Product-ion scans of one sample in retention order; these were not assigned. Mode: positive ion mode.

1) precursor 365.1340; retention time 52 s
strong (>30%): 365.1317
medium (5-30%): 277.7474 278.9030 301.0063 329.9300 359.2592

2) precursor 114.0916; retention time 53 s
strong (>30%): 98.0737 114.0919
weak (<5%): 82.4449

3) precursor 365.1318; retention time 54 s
strong (>30%): 365.1348
medium (5-30%): 143.1017 212.0628 232.0782 289.1432 304.2228 322.0208 339.6862 363.1478 363.2578

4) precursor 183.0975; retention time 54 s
strong (>30%): 98.9607 114.0952 114.9600 140.9645 141.9561 156.1430 159.9739

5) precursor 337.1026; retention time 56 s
strong (>30%): 98.1231 113.9678 271.0287 292.2043 335.2146 337.1043
medium (5-30%): 186.0243

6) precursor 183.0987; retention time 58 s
strong (>30%): 97.9693 115.9697 141.9609 145.9299 183.0993
medium (5-30%): 116.9748 132.1233 143.9578 156.1530 179.9664

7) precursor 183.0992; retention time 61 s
strong (>30%): 113.9591 114.9556 114.9770 145.9225 159.9688 165.1070 183.1000
medium (5-30%): 123.0487 125.9826 156.1365

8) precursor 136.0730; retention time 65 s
strong (>30%): 135.0540
medium (5-30%): 136.0769

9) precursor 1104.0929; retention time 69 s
strong (>30%): 183.0973 184.0962 184.9425 187.0555 293.9928 334.8430 506.9219 587.0538 789.9725 931.4351

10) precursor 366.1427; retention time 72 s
strong (>30%): 256.9875 366.1404
medium (5-30%): 146.8326 251.0966 283.3007 317.8836 323.2216 331.2758 341.1841
weak (<5%): 218.1429

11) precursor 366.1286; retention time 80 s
strong (>30%): 123.0819 128.0260 297.9681 307.2154 337.0536 339.2276 344.9852 346.0877 363.2348
medium (5-30%): 277.2797

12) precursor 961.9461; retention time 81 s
strong (>30%): 680.8047 726.7888 735.5775 754.4991 857.9969 959.9605 961.9565
medium (5-30%): 542.1763 752.7179 816.5799

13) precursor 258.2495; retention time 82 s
strong (>30%): 139.1555 159.1418 240.2445 243.1003 256.1494 258.2493

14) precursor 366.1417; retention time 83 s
strong (>30%): 125.0840 145.0872 194.9291 241.1370 266.7174 273.3370 307.9733 313.2947 322.2532 366.1403

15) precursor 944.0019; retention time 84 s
strong (>30%): 943.9921
medium (5-30%): 314.9563 545.9003 555.6627 657.9277 755.7964 799.9735 842.7107 941.0889 941.3698

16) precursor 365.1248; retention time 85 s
strong (>30%): 205.1297 269.9026 341.2400 363.2619

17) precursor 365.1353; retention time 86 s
strong (>30%): 365.1364
medium (5-30%): 203.0228 230.1328 252.1611 270.0759 278.9396 284.9619 304.2577 360.1314 363.2390

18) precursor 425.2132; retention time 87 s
strong (>30%): 232.9554 331.2220 341.1994 395.0182 425.2098
medium (5-30%): 180.0706 225.1061 386.9230 391.1707 407.3040

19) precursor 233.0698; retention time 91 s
strong (>30%): 122.9673 160.9802 175.9336 176.9753 216.1520 217.1129

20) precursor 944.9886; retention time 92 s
strong (>30%): 326.9471 558.9233 633.0747 674.3450 756.9293 916.4986 921.5065 928.1888 943.3857 944.9787

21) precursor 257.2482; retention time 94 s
strong (>30%): 103.0714 125.0928 131.1071 136.1780 241.1214

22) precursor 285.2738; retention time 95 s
strong (>30%): 192.0745 262.9890 285.2779
medium (5-30%): 139.1062 156.1007 191.1818 201.1835 225.2254 226.2032 244.9946

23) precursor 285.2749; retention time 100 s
strong (>30%): 123.1152 182.0631 191.1324 213.0466 223.1336 228.1533 242.0124 267.0393 276.1643 283.1873

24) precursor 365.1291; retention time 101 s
strong (>30%): 365.1341
medium (5-30%): 183.0985 210.1053 225.7516 237.1143 275.0804 280.0210 284.2803 363.2352 363.2810

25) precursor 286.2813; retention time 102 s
strong (>30%): 205.1924 219.9047 228.8935 232.1814 250.9268 262.9633 270.8975 271.0712 286.2852
medium (5-30%): 222.8156

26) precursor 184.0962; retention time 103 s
strong (>30%): 97.9716 113.9613 114.9579 115.9696 117.9606 141.9583 159.9674 165.0943
medium (5-30%): 100.9566 156.1381

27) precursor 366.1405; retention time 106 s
strong (>30%): 205.1437 225.1029 270.2261 298.8518 341.3058 360.0517 363.1666
medium (5-30%): 268.9353

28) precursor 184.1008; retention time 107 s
strong (>30%): 97.9681 119.0505 137.0505 137.1484 141.9612 156.1420 159.9745 165.1277 171.8992 177.9748

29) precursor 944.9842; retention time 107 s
strong (>30%): 349.8938 444.8872 551.7613 649.6426 667.9667 689.8665 755.0140 839.6222
medium (5-30%): 270.9434 504.5277

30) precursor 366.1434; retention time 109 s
strong (>30%): 187.1361 217.0511 231.1181 251.8988 301.1342 309.9113 327.0911 337.9206 360.4298 366.1402

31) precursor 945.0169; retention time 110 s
strong (>30%): 417.4892 542.1768 558.9702 665.1300 766.2666 906.0679 945.0226
medium (5-30%): 244.0229 479.9814 538.0323

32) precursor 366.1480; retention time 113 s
strong (>30%): 105.0286 113.0390 234.9098 253.1070 267.1531 309.0885 319.1452 345.7402
medium (5-30%): 110.8741

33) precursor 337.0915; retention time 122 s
strong (>30%): 138.0917 149.0626 183.0986 244.9910 248.8158 257.2593 311.0618 319.9279
medium (5-30%): 296.3080 330.6609

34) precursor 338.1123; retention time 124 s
strong (>30%): 140.0421 201.0651 239.0922 240.3002 241.2328 245.0626 338.1133
medium (5-30%): 226.0927 319.1594 334.7596

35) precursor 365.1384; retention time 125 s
strong (>30%): 202.2434 223.1006 229.0830 299.8504 324.1671 344.0210 363.2462
medium (5-30%): 104.9265 209.9492

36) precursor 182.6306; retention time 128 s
strong (>30%): 97.9697 123.0466 141.9580 142.9541 142.9779 143.9529 159.9705 162.0144 163.9455 181.0927

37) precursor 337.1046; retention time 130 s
strong (>30%): 337.1019
medium (5-30%): 155.1795 225.1239 266.0870 291.0822 335.2292
weak (<5%): 157.9038

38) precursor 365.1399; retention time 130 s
strong (>30%): 143.9959 178.0569 181.0921 231.0212 235.2453 272.8960 322.1244 361.0495 363.2350
medium (5-30%): 122.8546

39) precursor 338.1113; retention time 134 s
strong (>30%): 181.0494 184.1018 225.1061 236.9856 268.2603 275.0441 311.1915 313.2031 319.8851 338.1156

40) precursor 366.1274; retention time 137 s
strong (>30%): 153.0276 221.0277 229.0290 256.7487 257.1380 281.1746 285.2778 303.1477 355.0578 359.2518

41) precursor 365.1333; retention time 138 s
strong (>30%): 365.1335
medium (5-30%): 218.9287 235.0927 258.9987 285.2742 308.9448 323.2327 327.9734 334.3115 363.2519

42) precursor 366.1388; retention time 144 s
strong (>30%): 121.1335 266.0580 297.0280 304.8066

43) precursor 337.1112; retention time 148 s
strong (>30%): 216.1808 216.9512 225.1059 244.9969 262.9986 267.9504 268.0026 288.0441 302.2747 335.1833

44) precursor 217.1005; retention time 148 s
strong (>30%): 198.9593 217.1014
medium (5-30%): 147.0040 154.9341 199.9572 202.8411

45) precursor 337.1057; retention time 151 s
strong (>30%): 204.8929 205.0725 214.0062 220.0639 224.9925 227.0872 243.1685 246.9510 247.1606 334.8649

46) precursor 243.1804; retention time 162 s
strong (>30%): 77.8975 159.1042 187.0844 229.9969 234.0869 241.1096 241.1411 243.1837
medium (5-30%): 153.0916 213.1658

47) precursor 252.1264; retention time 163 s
strong (>30%): 132.1393 148.0534 150.9566 175.1713 201.0340 203.0795 226.9794 227.9580 249.0136 252.1225

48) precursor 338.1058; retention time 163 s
strong (>30%): 81.0109 140.9859 223.0920 245.0034 247.1233 250.0889 297.1068 323.2079 332.1863
medium (5-30%): 312.2634

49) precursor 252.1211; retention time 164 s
strong (>30%): 148.0074 185.0727 187.1144 194.1297 196.1705 206.0144 218.0435 250.1016
medium (5-30%): 214.2308

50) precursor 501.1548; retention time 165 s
strong (>30%): 501.1554
medium (5-30%): 143.0422 179.0330 183.0957 212.1556 282.8992 312.1471 349.1457 389.0163 426.0647

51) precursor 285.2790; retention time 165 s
strong (>30%): 130.1222 154.1548 155.1696 186.0811 223.1335 253.1607 265.1528 266.1422 276.2270 283.1490

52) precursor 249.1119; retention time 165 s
strong (>30%): 105.0693 125.1686 153.0989 204.0705 205.9942 212.9100 232.2056 249.1084
medium (5-30%): 193.1186 211.0959

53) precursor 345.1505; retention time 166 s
strong (>30%): 105.0338 125.0528 153.0565 181.0470 182.8561 185.0783 223.0711 241.0967 265.1301
medium (5-30%): 139.0417

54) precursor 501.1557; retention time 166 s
strong (>30%): 501.1588
medium (5-30%): 137.0667 138.0634 181.0733 183.0956 293.0618 339.0883 387.0518 472.5406 499.1588

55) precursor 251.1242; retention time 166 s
strong (>30%): 251.1260
medium (5-30%): 93.0715 119.0851 129.1318 151.0372 174.9762 193.0853 208.9871 219.0405 249.1120

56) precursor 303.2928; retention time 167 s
strong (>30%): 122.0331 132.1003 137.0603 189.0521 203.2523 224.1424 241.0965 255.0324 255.1150 285.1329

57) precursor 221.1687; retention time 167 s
strong (>30%): 127.0347 172.1183 173.1827 182.9529 199.0435 201.0450 202.1104 207.9957
medium (5-30%): 102.8633 172.1366

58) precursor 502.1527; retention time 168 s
strong (>30%): 183.1064 189.9700 209.0476 227.9607 281.1342 329.1277 354.1243 403.0728 417.0579 499.1945

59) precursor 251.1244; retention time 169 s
strong (>30%): 251.1271
medium (5-30%): 143.0493 151.0862 175.1027 179.0730 184.1584 193.9715 203.0652 237.8350 249.1134

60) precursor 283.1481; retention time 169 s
strong (>30%): 181.0922 227.0332 234.0350 249.2239 264.0973 281.1313 283.1494
medium (5-30%): 169.1882 206.0456 263.0020

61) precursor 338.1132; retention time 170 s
strong (>30%): 127.0371 206.0599 211.0988 212.0657 249.0700 263.0601 296.2221 297.9992 314.2112 332.0918

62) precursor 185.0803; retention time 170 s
strong (>30%): 97.1025 99.9671 125.0590 141.0993 145.9336 153.0546 156.1406 163.9812 167.0720 185.0779

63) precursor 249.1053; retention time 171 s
strong (>30%): 107.0514 126.0832 131.0023 132.0935 159.8406 189.9756 216.1328 233.0100 233.1012 247.1169

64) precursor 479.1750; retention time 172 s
strong (>30%): 133.0542 197.0808 227.0954 251.0951 281.0984 384.9211 477.2361
medium (5-30%): 178.0618 301.0893 339.0704

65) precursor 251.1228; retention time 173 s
strong (>30%): 251.1243
medium (5-30%): 110.9999 194.9014 201.8194 210.9486 211.1337 227.9581 231.0365 249.1048 249.1479

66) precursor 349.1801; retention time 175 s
strong (>30%): 185.0819 349.1819
medium (5-30%): 133.0835 139.0357 153.0534 154.0644 211.0821 232.0825 235.0652 347.1887

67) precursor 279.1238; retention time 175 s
strong (>30%): 187.0760 194.0213 200.1149 239.1566 257.0516 259.0599 263.1057 269.0789 275.1759 277.1042

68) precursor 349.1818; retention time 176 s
strong (>30%): 185.0805 293.1252 349.1823
medium (5-30%): 228.0899 249.0886 253.0800 263.0534 267.1040 319.1198 347.0918

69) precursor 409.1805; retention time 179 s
strong (>30%): 409.1830
medium (5-30%): 103.1239 123.0444 133.0835 135.1187 151.0495 156.1405 189.1289 243.0103 286.0682

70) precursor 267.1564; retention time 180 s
strong (>30%): 207.1050 244.0726 265.1422 267.1559
medium (5-30%): 105.0856 115.0518 137.1343 189.0933 231.1362 250.1611

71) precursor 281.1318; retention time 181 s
strong (>30%): 106.0632 183.1227 187.0108 194.0934 211.1017 223.2108 247.1357 266.1487 279.0972 281.1332

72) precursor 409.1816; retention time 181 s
strong (>30%): 106.0345 155.0705 158.9962 163.8334 211.0727 316.7742 325.0818 375.6833 407.1853 409.1840

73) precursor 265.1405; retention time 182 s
strong (>30%): 171.0522 190.0586 207.1013 227.1293 232.1390 233.0314 249.1068 249.1424 250.1329 265.1428

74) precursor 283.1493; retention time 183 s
strong (>30%): 89.0661 153.9647 251.0877 281.1365
medium (5-30%): 95.0871 146.1223 225.0226 245.0782 265.1303 265.1530

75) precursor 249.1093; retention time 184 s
strong (>30%): 89.1112 102.9503 141.0639 144.0534 184.1747 209.9986 213.8143 229.0984 233.1590 247.0952

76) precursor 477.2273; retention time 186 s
strong (>30%): 477.2315
medium (5-30%): 182.0524 289.1027 305.0775 370.0761 383.1075 390.1243 460.2780 475.1088 475.1382

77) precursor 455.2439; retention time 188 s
strong (>30%): 159.0363 213.0117 265.1366 277.0778 283.1522 285.1029 320.0986 401.1812 415.2716 453.1617

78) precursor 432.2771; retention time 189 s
strong (>30%): 99.0399 160.0494 165.0943 173.0780 206.9637 260.0664 263.0536 415.2531 416.2520 432.2770

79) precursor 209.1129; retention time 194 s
strong (>30%): 133.1010 209.1165
medium (5-30%): 118.0709 121.1028 135.0795 139.1086 147.1176 163.1540 173.0048 175.1002

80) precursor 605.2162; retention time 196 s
strong (>30%): 603.2001 605.2213
medium (5-30%): 137.8555 298.0440 307.1477 309.1584 365.0962 401.0896 559.9871 602.2160

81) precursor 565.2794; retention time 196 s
strong (>30%): 565.2813
medium (5-30%): 123.0776 159.9815 239.1506 251.1231 267.1661 305.1400 499.1682 549.9346 563.1609

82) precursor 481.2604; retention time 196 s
strong (>30%): 140.0444 149.0601 181.0489 205.0840 224.7628 239.1229 285.1198 292.9905 479.2406 481.2606

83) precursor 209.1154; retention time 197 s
strong (>30%): 209.1149
medium (5-30%): 125.0617 150.0629 151.1156 164.1546 175.1133 192.9555 193.1242 197.0494 207.0898

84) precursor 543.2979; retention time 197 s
strong (>30%): 199.0978 305.1610 543.2974
medium (5-30%): 133.0875 181.0414 283.1559 399.1111 399.6560 417.1234 499.2820

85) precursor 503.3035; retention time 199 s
strong (>30%): 107.0495 111.0755 121.0634 134.0867 177.1144 221.1314 265.1596 270.1742 335.0985 341.1418

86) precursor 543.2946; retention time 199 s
strong (>30%): 110.0354 181.0523 195.9197 281.1381 327.1597 333.1448 344.1050 393.2021 396.1704 489.5128

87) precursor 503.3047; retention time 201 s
strong (>30%): 109.0687 138.0964 191.0444 209.1544 261.0080 331.1896 390.9977 425.0879 465.1375 501.2697

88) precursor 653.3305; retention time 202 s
strong (>30%): 105.1448 221.1401 318.1112 319.0952 344.1099 369.1934 370.2330 424.2057 553.4547 653.3337

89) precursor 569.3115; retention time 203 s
strong (>30%): 569.3149
medium (5-30%): 132.9872 172.0897 191.0333 240.0502 249.1171 267.1270 388.1375 566.2950 567.2986

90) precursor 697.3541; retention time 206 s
strong (>30%): 142.1724 451.2743 697.3586
medium (5-30%): 382.1965 511.1705 514.1448 583.8520 654.4150 676.3521 679.2175

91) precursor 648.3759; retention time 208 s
strong (>30%): 181.0459 193.0828 249.1016 322.2283 323.1579 338.1037 407.1957 464.5624 565.5779 629.3246

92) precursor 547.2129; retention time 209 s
strong (>30%): 307.1512 547.2155
medium (5-30%): 149.0602 265.1402 267.1653 268.1693 435.0644 460.1674 529.2650 545.1634

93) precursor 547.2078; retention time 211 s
strong (>30%): 119.0853 145.1304 182.0902 259.9384 267.1577 277.0815 285.1349 397.2131 445.7192 545.2824

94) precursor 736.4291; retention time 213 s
strong (>30%): 162.0653 203.0597 381.1949 401.1656 446.7364 452.1035 499.2530 584.3235 670.9177 719.4081

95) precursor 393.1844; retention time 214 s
strong (>30%): 393.1854
medium (5-30%): 133.0882 139.0805 148.0462 167.0736 211.1105 219.0762 262.9635 368.1453 391.1783

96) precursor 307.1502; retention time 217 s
strong (>30%): 307.1509
medium (5-30%): 91.0550 110.9769 162.1185 172.7850 197.1194 211.1018 245.1873 247.2360 305.1360

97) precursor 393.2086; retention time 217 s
strong (>30%): 102.8796 160.9927 164.9871 245.1187 252.0379 285.1602 331.1787 358.9352 376.0888 382.2227

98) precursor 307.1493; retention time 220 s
strong (>30%): 307.1512
medium (5-30%): 128.0553 133.9667 185.1213 201.1214 213.0175 222.0883 222.1298 230.7914 245.0563

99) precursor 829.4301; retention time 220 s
strong (>30%): 178.9905 291.0586 307.1425 336.0572 351.2278 465.2429 584.3519 617.1558 635.1696 825.2697

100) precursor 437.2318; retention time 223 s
strong (>30%): 100.0528 205.0926 208.1021 252.1263 275.0904 281.1146 296.1520 315.6772 426.2467 431.2034

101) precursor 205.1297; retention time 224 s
strong (>30%): 205.1314
medium (5-30%): 178.1203 179.1223 180.0733 184.0694
weak (<5%): 157.9990 158.0715 162.0095 168.0511 180.1187

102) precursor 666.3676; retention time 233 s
strong (>30%): 663.8911 666.3702
medium (5-30%): 261.1286 585.3097 662.8365 663.2807 663.3663 663.8575 664.3979 664.8543

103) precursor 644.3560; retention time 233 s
strong (>30%): 640.8571 641.8865 642.3853 644.3530
medium (5-30%): 124.0533 251.1569 253.1575 283.1772 313.1748 411.1449

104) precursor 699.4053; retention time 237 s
strong (>30%): 133.0842 181.0480 311.1455 343.0998 435.2544 498.4342 661.6690 696.8997 697.2372 697.3580

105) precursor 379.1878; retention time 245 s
strong (>30%): 125.1018 230.0905 237.1021 246.1231 298.1369 316.3459 321.1430 355.7108 361.1948 377.1849

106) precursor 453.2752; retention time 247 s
strong (>30%): 451.2667 453.2806
medium (5-30%): 121.1071 239.1104 273.1656 293.1504 346.1877 377.1118 435.2611 447.2500

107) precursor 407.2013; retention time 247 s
strong (>30%): 125.0973 224.0470 226.1822 236.0763 251.0937 320.1127 335.1927 383.9880 405.1862 407.2027

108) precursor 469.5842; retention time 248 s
strong (>30%): 199.0942 221.1401 297.1615 459.3687 461.9360 462.2630 467.2579 467.2948 467.5706 467.9329

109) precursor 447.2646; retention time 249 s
strong (>30%): 219.0583 243.1469 248.1505 267.0587 267.1237 293.0995 339.9761 398.7094 433.2468 445.2177

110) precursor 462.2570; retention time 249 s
strong (>30%): 131.0592 199.1284 221.1445 265.1593 319.1130 331.1712 347.2627 409.2220 410.1486 460.2531

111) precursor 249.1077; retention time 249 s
strong (>30%): 135.0541 157.1172 189.1319 203.1818 205.0956 228.0213 245.0379 249.1111
medium (5-30%): 104.8737 205.9802

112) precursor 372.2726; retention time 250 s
strong (>30%): 108.0899 143.9006 156.1333 170.1502 213.0672 213.1136 267.0037 289.2113 365.8082 372.2709

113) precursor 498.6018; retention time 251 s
strong (>30%): 137.0622 159.1620 221.1412 298.1164 378.1955 421.2189 489.1826 496.5956 496.9555 498.6036

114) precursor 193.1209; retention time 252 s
strong (>30%): 84.8790 98.0817 109.0729 145.0992 150.0925 193.1228
medium (5-30%): 80.0269 108.0919 118.9268 180.0333

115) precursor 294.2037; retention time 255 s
strong (>30%): 294.2070
medium (5-30%): 107.0913 175.1475 184.1044 196.0811 204.0193 274.0975 291.1129 292.2310 292.2354

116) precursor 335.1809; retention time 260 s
strong (>30%): 335.1816
medium (5-30%): 107.0864 135.0516 213.1104 214.1577 222.0823 290.1763 301.1030 333.1749 333.2064

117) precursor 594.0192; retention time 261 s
strong (>30%): 199.1365 309.1853 353.1366 363.1829 365.1417 366.1374 417.1457 498.3016 549.6921 591.3136

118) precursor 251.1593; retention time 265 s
strong (>30%): 251.1625
medium (5-30%): 122.1299 135.1187 176.0786 191.1109 193.9771 196.0895 233.1515 249.1111 249.1478

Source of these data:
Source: Homo sapiens
Mass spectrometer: maXis
Study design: Skin swabs from many body sites of two healthy volunteers were analysed by LC-MS/MS to map the molecular composition of the skin surface in 3D. Beauty products used by the subjects and blanks are also included.
Clinical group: healthy
Extract: ethanol-water (1:1)
Method: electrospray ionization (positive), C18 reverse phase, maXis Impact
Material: skin swab
Dataset: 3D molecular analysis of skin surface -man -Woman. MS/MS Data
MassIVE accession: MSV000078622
